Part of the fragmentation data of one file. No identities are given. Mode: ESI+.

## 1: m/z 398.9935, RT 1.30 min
216.995/1.000|156.975/0.757|228.996/0.596|97.029/0.546|300.980/0.219

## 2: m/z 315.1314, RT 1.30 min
298.088/1.000|244.078/0.220|205.066/0.122|270.093/0.122|196.878/0.104|169.046/0.085|84.030/0.084|226.068/0.072

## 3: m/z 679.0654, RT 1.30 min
61.539/1.000|190.684/0.978|124.467/0.962

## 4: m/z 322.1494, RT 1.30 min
112.896/1.000|69.034/0.653

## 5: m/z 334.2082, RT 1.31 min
116.071/1.000|158.092/0.307|58.066/0.211

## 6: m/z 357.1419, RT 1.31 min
270.976/1.000|285.010/0.562|70.066/0.321|84.081/0.277|114.074/0.264

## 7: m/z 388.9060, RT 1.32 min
119.925/1.000|79.797/0.643

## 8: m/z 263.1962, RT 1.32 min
217.427/1.000|82.998/0.283|139.024/0.279

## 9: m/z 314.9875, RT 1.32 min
296.975/1.000|272.069/0.563|156.041/0.298

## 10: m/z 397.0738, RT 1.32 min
212.852/1.000|84.912/0.343|194.376/0.316

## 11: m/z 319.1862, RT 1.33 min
88.076/1.000|58.066/0.201|116.047/0.089

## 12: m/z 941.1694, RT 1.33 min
189.019/1.000
